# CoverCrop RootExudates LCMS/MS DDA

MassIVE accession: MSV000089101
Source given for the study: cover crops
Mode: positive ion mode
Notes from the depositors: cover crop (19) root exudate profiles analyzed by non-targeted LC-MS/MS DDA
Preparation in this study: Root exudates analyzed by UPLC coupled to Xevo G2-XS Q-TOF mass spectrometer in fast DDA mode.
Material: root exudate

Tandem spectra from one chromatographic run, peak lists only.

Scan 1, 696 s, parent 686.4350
117.095 46 | 131.065 46 | 257.250 49 | 259.098 169
277.199 71 | 299.026 61 | 346.193 51 | 370.204 49
449.999 81 | 503.323 54 | 513.801 64 | 544.052 56
566.360 73 | 592.425 64 | 602.099 49 | 603.965 66
605.038 49 | 686.439 999

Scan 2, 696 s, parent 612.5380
103.079 33 | 198.864 34 | 255.224 278 | 255.234 633
256.239 123 | 283.266 999 | 283.290 39 | 284.270 138
311.300 36 | 411.280 31 | 573.336 30

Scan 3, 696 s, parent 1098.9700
299.271 799 | 581.303 999 | 677.586 500 | 720.304 380
732.531 500 | 776.675 600 | 785.437 679 | 793.971 940
823.549 420 | 850.698 380 | 938.876 780 | 969.394 720
1002.669 500 | 1015.803 500 | 1025.251 400 | 1036.658 720
1053.929 500 | 1054.246 400

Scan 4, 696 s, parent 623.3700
227.131 415 | 241.072 353 | 322.323 492 | 367.137 353
384.257 999 | 402.042 399 | 418.294 399 | 428.213 323
453.134 338 | 463.295 369 | 463.321 722 | 479.960 338
492.380 492 | 516.250 323 | 539.234 323 | 583.373 615
605.418 338 | 606.383 369

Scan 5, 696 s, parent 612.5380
220.135 35 | 227.202 42 | 255.232 999 | 256.230 76
256.243 95 | 272.129 30 | 283.259 918 | 284.265 191
460.116 54 | 460.169 46 | 531.270 45 | 531.484 42
545.279 49 | 550.325 34

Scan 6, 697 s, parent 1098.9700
522.245 48 | 539.197 55 | 573.130 44 | 578.290 55
708.461 55 | 753.952 41 | 903.442 55 | 904.528 60
905.927 55 | 1016.977 48 | 1029.972 60 | 1058.963 69
1059.007 41 | 1098.963 999

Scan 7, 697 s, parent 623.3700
107.969 42 | 250.133 53 | 252.167 40 | 297.820 47
343.231 60 | 402.146 42 | 405.231 77 | 464.239 43
477.360 42 | 478.300 68 | 497.200 94 | 497.323 45
542.052 49 | 546.212 62 | 563.470 60 | 582.247 77
583.350 51 | 623.379 999

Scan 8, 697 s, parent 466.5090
118.969 465 | 171.137 581 | 192.990 488 | 196.005 488
217.197 465 | 244.079 465 | 260.839 651 | 300.261 976
313.194 488 | 315.141 697 | 317.211 651 | 384.871 488
384.984 883 | 385.169 767 | 385.195 488 | 410.111 697
427.214 837 | 427.319 999

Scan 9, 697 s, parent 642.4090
148.115 383 | 217.085 274 | 265.131 274 | 321.105 260
343.226 684 | 408.275 383 | 412.174 260 | 420.729 260
430.978 410 | 444.909 397 | 447.286 274 | 525.038 328
527.319 534 | 542.547 999 | 560.928 274 | 603.297 287
607.430 588 | 625.191 301

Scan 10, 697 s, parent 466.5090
82.946 121 | 121.100 259 | 133.090 232 | 135.083 259
140.086 149 | 142.943 116 | 203.055 259 | 235.136 188
246.106 138 | 265.046 166 | 295.198 149 | 300.196 138
302.817 127 | 385.172 499 | 385.855 199 | 427.207 999
458.885 138 | 464.691 121

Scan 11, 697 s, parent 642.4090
115.078 55 | 177.101 66 | 216.922 50 | 217.117 63
224.169 60 | 235.094 52 | 249.143 63 | 323.913 52
401.864 60 | 415.816 50 | 455.322 71 | 476.940 63
557.274 79 | 563.303 71 | 601.334 68 | 605.409 52
624.245 89 | 642.417 999

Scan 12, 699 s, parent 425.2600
95.087 260 | 106.064 247 | 124.107 298 | 137.132 350
148.068 260 | 174.012 247 | 223.971 234 | 224.215 999
264.200 234 | 279.096 260 | 374.341 260 | 380.177 260
384.233 260 | 384.248 247 | 384.308 247 | 385.176 311
385.255 675 | 391.060 247

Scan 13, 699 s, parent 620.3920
117.961 466 | 181.034 466 | 219.216 511 | 226.956 732
259.084 533 | 259.121 488 | 282.077 777 | 287.086 466
305.096 732 | 319.086 444 | 361.220 533 | 435.298 422
463.303 444 | 576.187 488 | 590.540 688 | 601.358 599
602.721 999 | 604.224 777

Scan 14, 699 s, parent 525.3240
69.070 414 | 133.084 999 | 144.084 262 | 150.977 303
181.898 323 | 212.061 283 | 227.128 293 | 283.274 454
300.168 283 | 305.197 353 | 361.277 333 | 381.776 283
443.907 313 | 462.196 303 | 468.886 293 | 482.457 252
485.268 404 | 525.317 444

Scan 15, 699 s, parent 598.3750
105.072 527 | 117.091 666 | 149.018 666 | 162.077 610
233.182 916 | 247.170 500 | 303.081 832 | 332.177 500
342.196 693 | 357.203 500 | 396.984 860 | 415.108 555
438.182 666 | 531.329 500 | 563.398 999

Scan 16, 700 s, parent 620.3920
133.081 615 | 175.034 563 | 175.145 538 | 176.128 512
259.128 487 | 310.834 461 | 330.068 563 | 331.214 538
356.851 538 | 358.232 999 | 392.893 615 | 416.457 615
425.036 461 | 460.135 461 | 581.258 717 | 593.330 512
600.450 717 | 611.861 487

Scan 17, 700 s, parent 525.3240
89.058 999 | 123.120 458 | 133.085 333 | 177.110 791
256.259 583 | 327.205 722 | 331.186 333 | 379.120 305
387.240 333 | 427.214 430 | 443.808 305 | 445.124 402
451.118 305 | 472.389 388 | 474.811 500 | 480.317 444
482.199 361 | 504.601 333

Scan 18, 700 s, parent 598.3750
174.880 397 | 216.100 365 | 234.152 571 | 272.945 317
279.174 381 | 281.067 317 | 283.971 460 | 315.294 634
321.244 777 | 342.195 333 | 393.214 333 | 405.118 999
415.262 301 | 516.761 317 | 517.245 333 | 529.297 412
551.355 365 | 581.470 397

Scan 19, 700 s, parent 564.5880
77.038 113 | 200.863 227 | 217.922 104 | 262.115 109
272.149 311 | 283.256 104 | 291.119 118 | 321.319 168
334.212 138 | 441.793 338 | 441.811 999 | 442.793 192
451.325 113 | 469.415 365 | 494.317 118 | 525.358 113
526.825 168 | 546.451 153

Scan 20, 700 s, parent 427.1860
142.942 999 | 189.048 131 | 195.161 144 | 207.160 157
215.063 131 | 217.126 131 | 221.014 131 | 235.130 281
249.171 131 | 269.131 118 | 273.072 157 | 344.316 228
344.696 261 | 347.025 131 | 386.260 157 | 387.280 157
409.344 163 | 419.169 157

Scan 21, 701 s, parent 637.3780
107.966 343 | 255.246 255 | 301.097 225 | 311.189 225
311.299 235 | 315.179 225 | 371.234 294 | 391.236 255
402.952 294 | 403.957 460 | 416.332 323 | 461.272 274
463.315 304 | 491.325 999 | 554.982 392 | 561.351 264
563.802 264 | 594.387 235

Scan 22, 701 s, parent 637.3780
73.064 459 | 97.064 270 | 118.965 297 | 197.123 432
273.172 270 | 303.162 432 | 308.862 270 | 381.139 283
402.219 607 | 413.242 310 | 441.329 999 | 463.249 256
463.297 540 | 512.244 378 | 553.264 338 | 563.389 418
589.849 283 | 596.962 270

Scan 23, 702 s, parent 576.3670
69.071 109 | 123.116 95 | 165.163 95 | 193.115 95
251.167 95 | 266.188 128 | 278.131 95 | 293.152 95
317.127 95 | 317.177 233 | 333.218 142 | 357.024 161
406.151 100 | 447.231 171 | 453.114 95 | 494.962 114
535.262 185 | 576.370 999

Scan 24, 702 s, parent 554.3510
88.074 387 | 106.093 367 | 116.087 754 | 213.163 387
233.153 999 | 238.161 509 | 270.972 836 | 288.193 408
317.818 387 | 326.306 591 | 344.318 509 | 387.244 428
436.003 469 | 455.269 428 | 488.828 489 | 517.368 509
519.322 489 | 536.453 958

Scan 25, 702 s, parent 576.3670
123.116 425 | 163.155 489 | 215.091 510 | 248.147 425
273.086 553 | 273.105 446 | 296.289 489 | 305.107 638
307.245 425 | 343.157 531 | 395.326 595 | 472.756 446
505.421 999 | 510.149 468 | 514.371 829 | 515.410 744
518.280 808 | 537.402 446

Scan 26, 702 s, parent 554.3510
106.082 262 | 133.095 562 | 203.064 275 | 233.133 312
241.855 250 | 286.239 300 | 288.901 237 | 298.285 387
299.275 262 | 372.105 237 | 427.210 262 | 436.286 262
470.046 262 | 472.953 250 | 499.440 999 | 517.285 300
519.433 350 | 526.353 300

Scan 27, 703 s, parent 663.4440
96.924 410 | 142.161 260 | 145.096 205 | 226.085 244
335.263 323 | 387.122 173 | 504.332 197 | 519.146 189
520.735 221 | 521.006 189 | 521.943 228 | 523.479 197
529.127 197 | 604.698 646 | 605.056 228 | 625.363 347
628.261 181 | 663.441 999

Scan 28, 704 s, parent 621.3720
129.088 323 | 188.103 584 | 294.197 292 | 317.037 600
388.750 338 | 394.402 307 | 401.745 400 | 407.002 292
450.145 292 | 459.300 338 | 537.463 384 | 545.196 446
546.223 584 | 610.357 600 | 621.364 999

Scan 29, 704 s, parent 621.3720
101.060 224 | 173.122 247 | 213.037 236 | 222.077 303
287.839 202 | 297.088 224 | 365.326 269 | 367.893 224
370.298 269 | 385.245 269 | 427.473 292 | 428.348 303
453.193 224 | 516.852 337 | 538.105 999 | 539.999 303
546.936 247 | 567.073 213

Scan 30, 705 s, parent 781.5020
184.080 332 | 206.050 52 | 297.144 47 | 299.002 47
326.746 107 | 371.035 78 | 434.812 55 | 456.210 78
515.600 97 | 589.017 65 | 592.373 133 | 612.788 52
620.240 50 | 622.401 86 | 695.228 60 | 748.482 125
765.532 50 | 781.503 999
